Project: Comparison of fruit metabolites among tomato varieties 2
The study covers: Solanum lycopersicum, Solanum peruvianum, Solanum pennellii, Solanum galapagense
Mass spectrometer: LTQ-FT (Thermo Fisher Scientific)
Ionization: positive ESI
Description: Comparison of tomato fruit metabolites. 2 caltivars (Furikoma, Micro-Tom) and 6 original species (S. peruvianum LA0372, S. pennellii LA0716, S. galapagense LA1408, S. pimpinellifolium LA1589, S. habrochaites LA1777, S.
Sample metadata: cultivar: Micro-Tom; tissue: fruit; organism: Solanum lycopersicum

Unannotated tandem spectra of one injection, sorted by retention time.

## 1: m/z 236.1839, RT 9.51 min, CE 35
87.1004 (100), 166.1492 (21)

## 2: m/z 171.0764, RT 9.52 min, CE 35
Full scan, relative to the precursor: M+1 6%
101.0452 (8), 111.0872 (7), 112.9735 (5), 115.1569 (3), 127.1374 (5), 129.1516 (24), 129.9748 (2), 143.0394 (18), 153.1482 (100), 154.0788 (5), 155.1583 (2), 158.8814 (12), 160.9915 (7)

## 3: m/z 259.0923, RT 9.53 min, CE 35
130.0564 (100)

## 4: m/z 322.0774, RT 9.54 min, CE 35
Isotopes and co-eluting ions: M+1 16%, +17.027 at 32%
130.1481 (100), 176.1012 (8), 193.0904 (13), 254.2102 (4), 276.0410 (6), 303.9255 (6), 305.1975 (2)

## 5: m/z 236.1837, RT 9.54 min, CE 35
86.1064 (100), 166.1378 (13)

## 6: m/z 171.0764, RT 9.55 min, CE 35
73.0435 (6), 95.1232 (2), 125.1274 (10), 128.1689 (3), 137.0804 (4), 143.0318 (20), 145.1719 (8), 152.9928 (100), 159.0986 (12)

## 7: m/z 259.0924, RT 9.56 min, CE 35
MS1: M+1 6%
84.1201 (2), 130.0477 (100)

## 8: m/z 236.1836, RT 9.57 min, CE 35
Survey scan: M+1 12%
86.1200 (100), 166.1889 (13)

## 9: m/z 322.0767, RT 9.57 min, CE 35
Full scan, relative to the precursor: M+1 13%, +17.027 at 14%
130.0924 (100), 176.0592 (11), 193.0953 (11), 254.2347 (4), 276.0183 (5), 304.1883 (3), 305.1421 (3)

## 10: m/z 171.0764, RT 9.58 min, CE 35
74.9872 (13), 99.1331 (31), 101.0153 (16), 112.9628 (30), 125.1052 (37), 127.0465 (4), 129.1460 (58), 129.9584 (34), 139.1795 (16), 153.0322 (100)

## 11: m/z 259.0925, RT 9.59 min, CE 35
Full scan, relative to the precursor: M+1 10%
130.0565 (100)

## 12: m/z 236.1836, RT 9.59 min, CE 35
151.1904 (10), 166.1457 (100), 180.1231 (7), 218.0206 (6), 221.1412 (2)

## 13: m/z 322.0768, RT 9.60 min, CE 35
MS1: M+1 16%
130.1510 (100), 176.1407 (9), 192.9834 (12), 254.1672 (3), 276.1061 (3), 286.0403 (2), 304.0156 (9)

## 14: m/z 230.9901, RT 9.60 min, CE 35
104.1315 (6), 119.0936 (4), 128.8568 (28), 141.0012 (9), 148.9381 (5), 155.1578 (4), 165.1385 (6), 170.1509 (4), 171.1883 (15), 171.9160 (3), 185.0470 (96), 186.0294 (20), 186.8743 (25), 189.9329 (55), 200.1480 (2), 203.2032 (41), 207.9211 (5), 211.2090 (4), 213.0103 (100), 214.2209 (27), 215.1664 (8), 216.1196 (4)

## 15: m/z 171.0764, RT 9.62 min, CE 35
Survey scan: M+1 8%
72.0861 (96), 82.9902 (11), 85.0475 (7), 94.9177 (3), 98.1320 (3), 111.0455 (16), 125.0910 (28), 126.0854 (3), 139.1091 (11), 141.0719 (25), 143.1282 (35), 148.0397 (10), 150.1604 (12), 153.0536 (100), 154.1874 (12), 165.0354 (3)

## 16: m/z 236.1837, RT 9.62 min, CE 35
151.1639 (7), 166.1179 (100), 180.1415 (6), 218.2200 (3), 220.9259 (5)

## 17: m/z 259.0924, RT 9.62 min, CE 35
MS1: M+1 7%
130.0304 (100)

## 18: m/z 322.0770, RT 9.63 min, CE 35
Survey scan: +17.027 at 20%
130.1267 (100), 176.1425 (10), 193.0989 (14), 276.0908 (4), 304.0834 (7)

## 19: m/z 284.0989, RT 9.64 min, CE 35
152.0555 (100)

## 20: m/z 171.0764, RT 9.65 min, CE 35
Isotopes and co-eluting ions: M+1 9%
72.0501 (100), 72.9882 (9), 101.1168 (13), 109.1357 (10), 110.9836 (5), 115.1280 (2), 125.1567 (13), 127.1495 (24), 130.0533 (8), 138.1080 (9), 139.1295 (38), 153.1559 (80), 154.0623 (7), 156.1129 (12), 157.0746 (4), 158.8641 (3), 162.1695 (25)

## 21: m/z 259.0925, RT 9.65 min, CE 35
130.0649 (100)

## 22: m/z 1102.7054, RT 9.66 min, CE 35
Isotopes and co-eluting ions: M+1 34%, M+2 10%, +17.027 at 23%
339.2165 (10), 485.3074 (16), 486.2545 (19), 487.2150 (10), 515.3047 (3), 536.0538 (3), 598.9503 (6), 607.2744 (11), 608.2863 (8), 632.2163 (3), 633.3255 (3), 647.2915 (20), 648.2762 (30), 665.3152 (73), 666.3309 (100), 745.5134 (3), 892.3551 (10), 893.2603 (8), 971.2402 (4), 989.3811 (9), 1044.3486 (37), 1084.6504 (42)

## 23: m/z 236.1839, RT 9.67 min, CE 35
86.1016 (100), 151.1665 (2), 166.2163 (12)

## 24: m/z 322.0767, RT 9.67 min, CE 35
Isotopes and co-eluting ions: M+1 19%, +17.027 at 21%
130.1606 (100), 176.1252 (10), 193.1426 (12), 254.0924 (3), 276.0758 (7), 303.9815 (8)

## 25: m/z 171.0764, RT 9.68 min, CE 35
65.0467 (3), 87.0544 (3), 93.0887 (5), 97.1202 (11), 101.1110 (3), 109.0952 (33), 110.9978 (12), 115.0347 (5), 125.0918 (20), 127.1696 (17), 139.1474 (38), 141.0131 (13), 147.8770 (3), 153.1701 (100)

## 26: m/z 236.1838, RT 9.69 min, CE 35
166.1445 (100), 180.1683 (10), 190.2349 (3), 218.0243 (4), 221.0350 (5)

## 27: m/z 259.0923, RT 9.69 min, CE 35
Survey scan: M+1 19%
130.0665 (100)

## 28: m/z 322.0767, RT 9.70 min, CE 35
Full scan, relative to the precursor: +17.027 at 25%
130.0851 (100), 176.0534 (14), 193.0319 (15), 247.2160 (3), 253.9586 (2), 257.8566 (4), 263.0926 (3), 276.1143 (9), 277.2232 (2), 285.9636 (3), 304.0329 (22), 305.3722 (2)

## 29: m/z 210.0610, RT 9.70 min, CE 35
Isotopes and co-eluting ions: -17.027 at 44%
174.9821 (6), 192.9361 (100)

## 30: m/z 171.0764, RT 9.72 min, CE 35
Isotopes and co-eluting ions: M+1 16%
73.0936 (37), 92.1294 (9), 101.1342 (25), 113.0163 (6), 114.1397 (6), 127.1557 (100), 129.1588 (46), 135.1176 (75), 139.1485 (65), 140.1489 (18), 143.1304 (43), 143.9839 (45), 144.8530 (9), 150.1807 (21), 156.1899 (28)

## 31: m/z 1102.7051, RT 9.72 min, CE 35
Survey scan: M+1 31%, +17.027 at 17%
339.3109 (5), 340.3369 (4), 485.2984 (13), 486.3019 (17), 487.3288 (5), 504.3594 (4), 607.2357 (6), 608.2899 (16), 633.2948 (6), 647.2848 (28), 648.2732 (33), 665.2607 (73), 666.2598 (100), 875.1716 (4), 892.3148 (7), 893.3522 (8), 971.3790 (5), 989.3729 (9), 1043.7982 (8), 1044.4690 (17), 1074.5491 (5), 1084.5928 (52)

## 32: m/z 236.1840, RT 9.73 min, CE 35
86.1190 (100), 87.1145 (60), 166.1815 (17)

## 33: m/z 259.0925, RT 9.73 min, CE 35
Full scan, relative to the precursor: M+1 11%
130.0777 (100)

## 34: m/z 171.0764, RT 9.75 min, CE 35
73.0472 (6), 86.1026 (59), 99.0152 (23), 100.1265 (18), 109.9499 (15), 111.0326 (72), 113.0844 (27), 115.0631 (5), 116.0466 (10), 127.0778 (67), 129.9324 (23), 139.0835 (100), 150.1125 (52), 150.9811 (14), 154.1669 (15), 162.1972 (17)

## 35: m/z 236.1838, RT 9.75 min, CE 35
151.1825 (10), 166.1923 (100), 180.1035 (10), 190.1763 (9), 218.1475 (2)

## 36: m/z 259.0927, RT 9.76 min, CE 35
130.0701 (100)

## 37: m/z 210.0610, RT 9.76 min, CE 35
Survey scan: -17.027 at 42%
175.0649 (6), 192.8899 (100)

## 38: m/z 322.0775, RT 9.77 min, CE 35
130.1416 (100), 160.1620 (2), 176.1400 (14), 192.9334 (16), 254.2050 (3), 262.9034 (4), 265.2883 (3), 276.0917 (8), 285.9513 (2), 304.2080 (9)

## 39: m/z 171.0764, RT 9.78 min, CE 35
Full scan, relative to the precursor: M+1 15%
58.0808 (4), 93.1028 (11), 115.1031 (11), 125.1107 (22), 130.1080 (6), 139.1642 (33), 140.9932 (9), 153.1022 (100), 153.9673 (7), 158.9418 (7), 161.8241 (6), 164.9919 (3)

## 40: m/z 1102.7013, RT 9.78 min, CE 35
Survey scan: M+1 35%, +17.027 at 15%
485.3204 (12), 486.2161 (19), 487.3681 (6), 504.2570 (8), 505.2297 (4), 607.2943 (5), 608.3184 (7), 633.1695 (5), 647.2044 (19), 648.2300 (28), 665.2514 (64), 666.2889 (100), 746.3688 (4), 860.1793 (3), 874.4630 (4), 891.6453 (5), 892.4575 (11), 893.4835 (7), 971.5991 (6), 989.4878 (3), 1044.3943 (23), 1084.5508 (49)

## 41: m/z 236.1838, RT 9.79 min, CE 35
151.1242 (9), 162.0277 (2), 166.0766 (100), 178.1185 (2), 190.1697 (10), 217.9539 (6)

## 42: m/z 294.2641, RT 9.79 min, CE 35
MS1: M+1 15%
173.1378 (3), 249.0712 (100), 276.0774 (13), 277.1346 (5)

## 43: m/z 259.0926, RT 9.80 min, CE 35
130.1356 (100), 175.2136 (3), 185.0739 (3), 241.1846 (2)

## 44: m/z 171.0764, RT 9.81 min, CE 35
89.0947 (100), 109.0653 (5), 127.0130 (2), 129.0175 (3), 130.1470 (3), 139.1006 (2), 153.1426 (16)

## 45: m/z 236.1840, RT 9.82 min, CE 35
109.0788 (6), 144.8735 (4), 158.9588 (21), 176.0546 (12), 180.1307 (43), 190.1430 (100), 191.2407 (28), 194.0576 (3), 207.1425 (7), 207.8812 (46), 219.1690 (8), 221.1644 (31)

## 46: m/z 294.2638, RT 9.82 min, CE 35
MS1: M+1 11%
173.0693 (2), 249.1346 (100), 276.1453 (11), 277.1479 (3)

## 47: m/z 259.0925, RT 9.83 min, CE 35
130.1474 (100), 175.2045 (3)

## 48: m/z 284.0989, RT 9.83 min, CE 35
152.0865 (100)

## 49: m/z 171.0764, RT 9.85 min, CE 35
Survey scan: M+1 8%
68.8822 (3), 71.9893 (100), 73.0610 (7), 74.8936 (3), 99.0149 (12), 101.0962 (10), 113.1284 (12), 113.9885 (8), 114.8500 (2), 124.9776 (11), 126.0753 (5), 127.0272 (24), 129.0055 (22), 135.1029 (13), 139.1518 (50), 140.8862 (5), 150.0739 (42), 150.8802 (22), 153.0615 (97), 154.1411 (7)

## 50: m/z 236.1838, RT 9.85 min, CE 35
86.1141 (100), 166.1897 (14)

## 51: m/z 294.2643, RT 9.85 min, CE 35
173.0943 (3), 249.1442 (100), 276.1544 (8), 277.0962 (4)

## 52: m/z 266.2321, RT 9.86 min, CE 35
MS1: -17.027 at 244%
119.1131 (3), 138.1634 (2), 166.0398 (13), 167.1483 (6), 173.9216 (3), 195.0786 (15), 201.1098 (3), 202.0062 (48), 203.1284 (2), 224.8571 (4), 230.2923 (4), 234.9795 (2), 238.0319 (100), 248.1732 (19), 249.0853 (6), 251.0276 (5)

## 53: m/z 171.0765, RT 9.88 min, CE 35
58.8969 (7), 72.0810 (65), 72.9826 (14), 94.9633 (11), 111.1351 (14), 113.0645 (11), 127.1158 (13), 128.1290 (13), 129.1600 (45), 135.1672 (18), 139.0486 (34), 141.1499 (18), 143.1229 (50), 146.9806 (17), 149.9380 (27), 153.1415 (100), 161.9435 (6), 168.9182 (5)

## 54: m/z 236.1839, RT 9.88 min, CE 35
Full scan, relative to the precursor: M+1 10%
151.1783 (10), 166.1972 (100), 179.0202 (3), 180.1278 (9), 190.2109 (10), 208.1919 (6), 218.1010 (5), 219.2155 (4), 221.1922 (2)

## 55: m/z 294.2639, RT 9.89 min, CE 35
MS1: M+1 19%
173.0492 (2), 249.0284 (100), 276.0014 (3), 277.1017 (2)

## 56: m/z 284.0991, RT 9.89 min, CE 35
152.1742 (100), 266.0994 (3)

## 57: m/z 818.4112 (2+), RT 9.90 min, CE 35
308.1971 (5), 472.2068 (6), 666.0969 (15), 680.0170 (51), 688.0802 (8), 722.3566 (9), 727.8062 (7), 736.3035 (32), 736.9687 (22), 744.3408 (7), 777.7734 (32), 778.4130 (13), 786.5712 (100), 800.7289 (6), 801.3557 (10), 994.4399 (10), 1065.3783 (16), 1164.5054 (42), 1165.5745 (16), 1221.4955 (16), 1222.6364 (6), 1358.5570 (6)

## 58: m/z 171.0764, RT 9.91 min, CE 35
73.0607 (3), 97.0794 (7), 124.9713 (13), 127.1617 (12), 129.9977 (16), 139.1214 (20), 142.8679 (25), 153.0636 (100), 159.0506 (18)

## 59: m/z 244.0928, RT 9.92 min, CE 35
112.0719 (100)

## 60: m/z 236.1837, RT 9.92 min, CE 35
151.1402 (6), 166.2063 (100), 179.1597 (3), 180.1226 (4), 190.2113 (3), 218.1115 (8)
